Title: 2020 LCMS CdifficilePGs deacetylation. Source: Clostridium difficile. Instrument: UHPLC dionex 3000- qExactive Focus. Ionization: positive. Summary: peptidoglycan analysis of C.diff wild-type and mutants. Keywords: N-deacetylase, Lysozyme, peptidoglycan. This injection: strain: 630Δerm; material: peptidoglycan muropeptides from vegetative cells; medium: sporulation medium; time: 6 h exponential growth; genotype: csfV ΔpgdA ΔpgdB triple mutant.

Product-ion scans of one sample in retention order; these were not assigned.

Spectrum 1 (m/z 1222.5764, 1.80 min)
- BIG PEAKS (33-100%): 732.6926	794.6487	812.6586	830.6699
- MID-SIZE PEAKS (8-33%): 714.6809	754.6661	763.6700	772.6776	776.6355	785.6481	803.6544	821.6660	874.6138	892.6262	910.6400
- SMALL PEAKS (0-8%): 710.7063	745.6592	781.6772	813.6536	832.6655	856.6039	928.6395

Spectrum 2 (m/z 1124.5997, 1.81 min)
- BIG PEAKS (33-100%): 732.6942	776.6394	794.6499	812.6594	830.6694
- MID-SIZE PEAKS (8-33%): 714.6838	736.6559	745.6593	754.6653	763.6694	785.6431	803.6494	856.5941	874.6060
- SMALL PEAKS (0-8%): 674.6851	692.6908	696.6655	710.7047	772.6672	892.6212

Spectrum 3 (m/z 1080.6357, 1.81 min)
- BIG PEAKS (33-100%): 652.7079	670.7189	688.7289
- MID-SIZE PEAKS (8-33%): 590.7528	621.7280	630.7350	639.7421	661.7149	679.7249	750.6821	768.6967	786.7081
- SMALL PEAKS (0-8%): 612.7267	634.6984	690.7312	732.6722

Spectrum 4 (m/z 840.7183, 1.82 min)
- BIG PEAKS (33-100%): 528.7781	546.7884
- MID-SIZE PEAKS (8-33%): 510.7684
- SMALL PEAKS (0-8%): 426.8279	448.8119	506.7957	548.7849	608.7462

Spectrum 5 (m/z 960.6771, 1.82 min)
- BIG PEAKS (33-100%): 550.7599	568.7701	630.7264	648.7371	666.7471
- MID-SIZE PEAKS (8-33%): 142.9481	528.7768	546.7879	559.7637	612.7167
- SMALL PEAKS (0-8%): 532.7484	570.7731	599.7471	608.7509	668.7450

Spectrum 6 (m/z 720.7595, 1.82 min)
- BIG PEAKS (33-100%): 404.8481	426.8297	488.7858	506.7959
- MID-SIZE PEAKS (8-33%): 284.8888	386.8376	408.8181	524.8041
- SMALL PEAKS (0-8%): 470.7725

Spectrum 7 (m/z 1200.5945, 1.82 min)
- BIG PEAKS (33-100%): 692.7009	710.7108	772.6678	790.6774	808.6880
- MID-SIZE PEAKS (8-33%): 674.6904	701.7072	723.6782	732.6844	741.6895	750.6927	754.6570	759.6986
- SMALL PEAKS (0-8%): 683.6899	712.7089	714.6705	781.6760

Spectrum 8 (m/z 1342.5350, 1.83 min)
- BIG PEAKS (33-100%): 816.6302	834.6422	852.6523	874.6251	896.5978	914.6077	932.6181	950.6290
- MID-SIZE PEAKS (8-33%): 798.6238	825.6354	843.6508	854.6458	856.6163	865.6192	878.5851	883.6311	892.6286
- SMALL PEAKS (0-8%): 847.6041	866.6146	901.6310	905.6050	934.6313

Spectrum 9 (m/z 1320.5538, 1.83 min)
- BIG PEAKS (33-100%): 794.6483	812.6594	830.6702
- MID-SIZE PEAKS (8-33%): 732.6931	763.6707	772.6769	776.6382	803.6544	821.6653	874.6168	892.6264	910.6360	928.6486
- SMALL PEAKS (0-8%): 714.6844	754.6653	781.6794	785.6409	814.6613	832.6702	843.6405	852.6424	861.6441

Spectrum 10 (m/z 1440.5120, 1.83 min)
- BIG PEAKS (33-100%): 834.6408	852.6522	914.6083	932.6186	950.6294
- MID-SIZE PEAKS (8-33%): 816.6279	843.6504	865.6196	874.6237	883.6304	892.6353	896.5975	901.6435	923.6098	941.6249
- SMALL PEAKS (0-8%): 798.6187	825.6348	856.6094	934.6282	952.6306	1012.5875	1030.6008

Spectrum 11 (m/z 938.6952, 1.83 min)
- BIG PEAKS (33-100%): 528.7782	546.7888
- MID-SIZE PEAKS (8-33%): 626.7554	644.7642
- SMALL PEAKS (0-8%): 510.7680	608.7453

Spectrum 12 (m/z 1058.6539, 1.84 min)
- BIG PEAKS (33-100%): 568.7701	648.7366	666.7472
- MID-SIZE PEAKS (8-33%): 550.7600	599.7460	608.7537	617.7587	630.7261
- SMALL PEAKS (0-8%): 142.9479	546.7883	559.7665	612.7223	650.7371	668.7521

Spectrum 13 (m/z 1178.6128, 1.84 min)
- BIG PEAKS (33-100%): 670.7189	688.7292
- MID-SIZE PEAKS (8-33%): 590.7533	639.7399	652.7084	679.7239	750.6860	768.6966	786.7057
- SMALL PEAKS (0-8%): 621.7294	630.7359	661.7123	690.7313	719.7076	728.7077

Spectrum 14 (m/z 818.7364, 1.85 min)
- BIG PEAKS (33-100%): 426.8295	506.7957	524.8073
- MID-SIZE PEAKS (8-33%): 386.8363	404.8476	408.8185	488.7837

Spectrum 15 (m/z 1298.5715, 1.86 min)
- BIG PEAKS (33-100%): 710.7109	790.6774	808.6878
- MID-SIZE PEAKS (8-33%): 692.7010	741.6877	750.6938	759.6999	772.6669
- SMALL PEAKS (0-8%): 674.6921	701.7040	732.6855	754.6556	799.6832	810.6917	888.6573	906.6649

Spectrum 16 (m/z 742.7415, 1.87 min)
- BIG PEAKS (33-100%): 510.7672	528.7783
- MID-SIZE PEAKS (8-33%): 408.8179	426.8294	448.8111	546.7886
- SMALL PEAKS (0-8%): 492.7549	530.7817

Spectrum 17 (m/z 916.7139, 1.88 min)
- BIG PEAKS (33-100%): 506.7962	524.8066
- MID-SIZE PEAKS (8-33%): 426.8289
- SMALL PEAKS (0-8%): 404.8485	488.7855	526.8069

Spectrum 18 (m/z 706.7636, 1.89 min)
- BIG PEAKS (33-100%): 412.8336	492.8000
- MID-SIZE PEAKS (8-33%): 430.8440	510.8104
- SMALL PEAKS (0-8%): 394.8227	474.7890	494.8061

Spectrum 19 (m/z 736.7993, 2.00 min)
- BIG PEAKS (33-100%): 540.8455	558.8565	638.8231
- MID-SIZE PEAKS (8-33%): 541.8517	656.8347
- SMALL PEAKS (0-8%): 542.8493	559.8627	639.8282	640.8221

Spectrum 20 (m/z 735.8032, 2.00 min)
- BIG PEAKS (33-100%): 539.8496	540.8459	557.8602	558.8567	637.8263	638.8225
- MID-SIZE PEAKS (8-33%): 655.8384	656.8315
- SMALL PEAKS (0-8%): 452.8928	541.8503	559.8632	639.8256

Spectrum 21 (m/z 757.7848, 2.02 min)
- BIG PEAKS (33-100%): 561.8314	562.8278
- MID-SIZE PEAKS (8-33%): 579.8400	580.8390
- SMALL PEAKS (0-8%): 563.8351	660.8033

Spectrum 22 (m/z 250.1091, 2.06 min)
- BIG PEAKS (33-100%): 232.0986
- MID-SIZE PEAKS (8-33%): 190.0881	208.0987	214.0880	233.1020	250.1092
- SMALL PEAKS (0-8%): 60.0451	172.0775

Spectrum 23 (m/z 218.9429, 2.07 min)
- BIG PEAKS (33-100%): 120.9664
- MID-SIZE PEAKS (8-33%): 172.9523	193.1588	205.1588
- SMALL PEAKS (0-8%): 111.0810	153.0911	154.9412	165.0909	175.1483	203.1426

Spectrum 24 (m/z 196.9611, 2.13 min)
- BIG PEAKS (33-100%): 98.9846
- MID-SIZE PEAKS (8-33%): 74.0971
- SMALL PEAKS (0-8%): 100.0761	179.9908

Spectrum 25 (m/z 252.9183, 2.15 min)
- BIG PEAKS (33-100%): 154.9416	172.9523	236.9409	252.9184
- MID-SIZE PEAKS (8-33%): 98.9846	136.9311	190.9629	234.9079
- SMALL PEAKS (0-8%): 188.0704	218.9304	229.9272

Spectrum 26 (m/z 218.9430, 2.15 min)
- BIG PEAKS (33-100%): 120.9663
- MID-SIZE PEAKS (8-33%): 111.0807	154.9415	172.9522	175.1481	193.1585	200.9469	205.1589
- SMALL PEAKS (0-8%): 57.0705	136.9312	153.0906	165.0912	190.9628	196.9324	203.1426

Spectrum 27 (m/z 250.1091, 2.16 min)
- BIG PEAKS (33-100%): 232.0986
- MID-SIZE PEAKS (8-33%): 190.0881	208.0987	214.0881	233.1019	250.1091
- SMALL PEAKS (0-8%): 60.0451	98.9846	155.0510	172.0770

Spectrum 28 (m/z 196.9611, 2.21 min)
- BIG PEAKS (33-100%): 98.9846
- MID-SIZE PEAKS (8-33%): 74.0971
- SMALL PEAKS (0-8%): 100.0760	179.9904

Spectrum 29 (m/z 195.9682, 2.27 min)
- BIG PEAKS (33-100%): 98.9846
- MID-SIZE PEAKS (8-33%): 154.9416	172.9523
- SMALL PEAKS (0-8%): 136.9310	179.9903	190.9626

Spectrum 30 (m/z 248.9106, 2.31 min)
- BIG PEAKS (33-100%): 98.9846	232.0992
- MID-SIZE PEAKS (8-33%): 248.9113
- SMALL PEAKS (0-8%): 206.9821	208.0984

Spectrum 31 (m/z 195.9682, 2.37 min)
- BIG PEAKS (33-100%): 98.9846
- MID-SIZE PEAKS (8-33%): 154.9416	172.9523
- SMALL PEAKS (0-8%): 136.9312

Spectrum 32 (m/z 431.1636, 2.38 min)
- BIG PEAKS (33-100%): 244.0789	252.9184	270.9290
- MID-SIZE PEAKS (8-33%): 210.0737	234.9075	332.8847	350.8954	431.1635
- SMALL PEAKS (0-8%): 245.0826

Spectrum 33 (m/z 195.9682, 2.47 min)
- BIG PEAKS (33-100%): 98.9846
- MID-SIZE PEAKS (8-33%): 154.9417	172.9523
- SMALL PEAKS (0-8%): 136.9310	168.0655	190.9627

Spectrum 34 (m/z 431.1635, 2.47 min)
- BIG PEAKS (33-100%): 244.0792	252.9185	270.9291
- MID-SIZE PEAKS (8-33%): 210.0735	234.9074	332.8848	350.8949	431.1638
- SMALL PEAKS (0-8%): 245.0826	254.9218

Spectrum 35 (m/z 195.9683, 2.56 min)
- BIG PEAKS (33-100%): 98.9846
- MID-SIZE PEAKS (8-33%): 136.9310	154.9417	172.9523
- SMALL PEAKS (0-8%): 168.0655	190.9630

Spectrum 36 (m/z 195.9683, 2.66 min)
- BIG PEAKS (33-100%): 98.9846	172.9523
- MID-SIZE PEAKS (8-33%): 136.9312	154.9417
- SMALL PEAKS (0-8%): 168.0653	178.9223	190.9632	195.9676

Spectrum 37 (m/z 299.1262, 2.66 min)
- BIG PEAKS (33-100%): 130.9386	187.0013
- MID-SIZE PEAKS (8-33%): 57.0707	188.9964	252.9184	270.9287
- SMALL PEAKS (0-8%): 153.0135	243.0646	276.8992

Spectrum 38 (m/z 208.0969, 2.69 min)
- BIG PEAKS (33-100%): 134.0965	162.0914
- MID-SIZE PEAKS (8-33%): 163.0950	172.9523	180.1019	190.0862	208.0969
- SMALL PEAKS (0-8%): 135.1000	164.0704	164.1077	181.1057	182.0819

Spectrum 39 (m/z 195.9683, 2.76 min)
- BIG PEAKS (33-100%): 98.9846	154.9417	172.9523
- MID-SIZE PEAKS (8-33%): 136.9312	168.0655	190.9626	195.9687
- SMALL PEAKS (0-8%): 137.0344	140.0703	150.0546	152.0705	177.9580	178.9209	179.9907

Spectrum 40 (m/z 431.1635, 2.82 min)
- BIG PEAKS (33-100%): 252.9184	270.9290	431.1633
- MID-SIZE PEAKS (8-33%): 234.9074	332.8846	350.8949
- SMALL PEAKS (0-8%): 98.9848	228.0842	254.9209

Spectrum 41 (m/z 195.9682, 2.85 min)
- BIG PEAKS (33-100%): 98.9846	154.9416	172.9522
- MID-SIZE PEAKS (8-33%): 136.9312	168.0656	190.9627	195.9680
- SMALL PEAKS (0-8%): 122.0599	137.0343	140.0704	150.0548	177.9577	178.9211	179.9908

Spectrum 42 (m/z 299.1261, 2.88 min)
- BIG PEAKS (33-100%): 130.9386	187.0011
- MID-SIZE PEAKS (8-33%): 188.0036	188.9965	252.9183	270.9284
- SMALL PEAKS (0-8%): 57.0707	153.0134	243.0637

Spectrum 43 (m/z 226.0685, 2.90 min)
- BIG PEAKS (33-100%): 182.0965	226.0686
- MID-SIZE PEAKS (8-33%): 114.9617
- SMALL PEAKS (0-8%): 57.0707	69.0707	83.0863	97.1017	180.1022

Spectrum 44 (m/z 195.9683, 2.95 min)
- BIG PEAKS (33-100%): 98.9846	154.9417	172.9523
- MID-SIZE PEAKS (8-33%): 136.9312	168.0656	190.9630	195.9681
- SMALL PEAKS (0-8%): 72.0813	122.0601	137.0343	140.0704	150.0547	152.0702	174.9913	178.9217	179.9910

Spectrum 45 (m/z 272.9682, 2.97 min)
- BIG PEAKS (33-100%): 172.9523	174.9914	193.0021	254.9576	272.9681
- MID-SIZE PEAKS (8-33%): 136.9309	154.9415	156.9807	190.9630
- SMALL PEAKS (0-8%): 236.9468	255.9615

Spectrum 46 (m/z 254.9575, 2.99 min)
- BIG PEAKS (33-100%): 182.0965	210.0914	228.1019
- MID-SIZE PEAKS (8-33%): 174.9917	229.1051	238.9803
- SMALL PEAKS (0-8%): 154.9417	172.9525	176.9619	183.1002	193.0024	211.0946	254.9545

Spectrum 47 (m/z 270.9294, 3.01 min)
- BIG PEAKS (33-100%): 172.9523	174.9914	193.0021	252.9186	254.9576
- MID-SIZE PEAKS (8-33%): 136.9308	154.9415	156.9808	190.9630	236.9467	270.9294
- SMALL PEAKS (0-8%): 234.9081	242.9351

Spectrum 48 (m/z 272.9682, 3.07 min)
- BIG PEAKS (33-100%): 174.9914	193.0021	254.9576	272.9682
- MID-SIZE PEAKS (8-33%): 136.9309	154.9417	156.9807	172.9523	190.9631
- SMALL PEAKS (0-8%): 236.9464

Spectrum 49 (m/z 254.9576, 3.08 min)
- BIG PEAKS (33-100%): 182.0965	210.0913	228.1019
- MID-SIZE PEAKS (8-33%): 229.1052
- SMALL PEAKS (0-8%): 174.9911	176.9619	183.0999	211.0950	238.9798

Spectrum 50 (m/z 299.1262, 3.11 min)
- BIG PEAKS (33-100%): 130.9386	187.0012
- MID-SIZE PEAKS (8-33%): 57.0707	188.0045	188.9969	252.9180
- SMALL PEAKS (0-8%): 132.9344	153.0139	243.0634	270.9294

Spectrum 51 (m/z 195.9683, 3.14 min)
- BIG PEAKS (33-100%): 98.9846	172.9523	190.9629
- MID-SIZE PEAKS (8-33%): 136.9311	154.9417	168.0655	195.9682
- SMALL PEAKS (0-8%): 137.0348	140.0708	150.0551	179.9906

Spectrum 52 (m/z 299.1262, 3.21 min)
- BIG PEAKS (33-100%): 130.9387	187.0012
- MID-SIZE PEAKS (8-33%): 153.0144	188.9960	252.9193	270.9290
- SMALL PEAKS (0-8%): 57.0707	188.0036

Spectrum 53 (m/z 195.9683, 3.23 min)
- BIG PEAKS (33-100%): 98.9846	172.9523	190.9628
- MID-SIZE PEAKS (8-33%): 136.9312	154.9416	168.0654	195.9680
- SMALL PEAKS (0-8%): 122.0601	137.0345	140.0709	150.0549

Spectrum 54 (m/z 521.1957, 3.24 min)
- BIG PEAKS (33-100%): 521.1957
- MID-SIZE PEAKS (8-33%): 318.1154	449.1745
- SMALL PEAKS (0-8%): 246.0945	319.1198	369.9966	450.1766

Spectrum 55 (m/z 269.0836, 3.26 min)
- BIG PEAKS (33-100%): 252.9184
- MID-SIZE PEAKS (8-33%): 138.0551	154.9416	172.9523	234.9077
- SMALL PEAKS (0-8%): 136.9306	168.0656	186.0761

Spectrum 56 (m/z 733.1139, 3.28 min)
- BIG PEAKS (33-100%): 537.1603	538.1608
- MID-SIZE PEAKS (8-33%): 465.1385
- SMALL PEAKS (0-8%): 334.0806	519.1501	539.1596

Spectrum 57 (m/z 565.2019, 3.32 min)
- BIG PEAKS (33-100%): 529.1820	530.1863	547.1927
- MID-SIZE PEAKS (8-33%): 318.1138	326.1017	344.1124	346.1095	548.1961	549.1895	565.2027
- SMALL PEAKS (0-8%): 226.0683	531.1859

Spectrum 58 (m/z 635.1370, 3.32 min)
- BIG PEAKS (33-100%): 447.1281	465.1390	537.1606	538.1622
- MID-SIZE PEAKS (8-33%): 262.0601	316.0710	334.0807	352.0940	411.1069	429.1180	448.1320	466.1445	483.1305	501.1381	519.1486	520.1495	539.1635
- SMALL PEAKS (0-8%): 298.0597	302.0544	335.0846	387.1057	502.1431

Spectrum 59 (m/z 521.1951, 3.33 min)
- BIG PEAKS (33-100%): 521.1956
- MID-SIZE PEAKS (8-33%): 318.1161	449.1746
- SMALL PEAKS (0-8%): 246.0952	319.1190	450.1761

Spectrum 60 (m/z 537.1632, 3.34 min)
- BIG PEAKS (33-100%): 537.1686
- MID-SIZE PEAKS (8-33%): 262.0594	316.0706	334.0838	411.1076	429.1177	447.1288	465.1429
- SMALL PEAKS (0-8%): 242.0333	260.0444	280.0712	286.0614	298.0611	302.0553	320.0660	335.0864	352.0920	412.1094	430.1208	448.1326	466.1454	501.1394

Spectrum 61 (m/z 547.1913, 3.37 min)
- BIG PEAKS (33-100%): 547.1924
- MID-SIZE PEAKS (8-33%): 475.1714	529.1816
- SMALL PEAKS (0-8%): 236.0705	246.0948	318.1159	326.1019	344.1119	346.1100	439.1497	440.1553	457.1580	476.1733	477.1696	530.1849

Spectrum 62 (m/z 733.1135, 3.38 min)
- BIG PEAKS (33-100%): 537.1605
- MID-SIZE PEAKS (8-33%): 465.1413	501.1385	519.1478	538.1634	539.1643
- SMALL PEAKS (0-8%): 334.0810	447.1309	520.1529

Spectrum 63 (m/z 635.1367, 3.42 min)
- BIG PEAKS (33-100%): 447.1292	465.1394	537.1602
- MID-SIZE PEAKS (8-33%): 298.0585	316.0700	334.0810	352.0913	411.1089	429.1193	448.1303	466.1411	483.1303	501.1401	519.1511	520.1513	538.1645	539.1637
- SMALL PEAKS (0-8%): 262.0589	335.0848	412.1092	502.1452
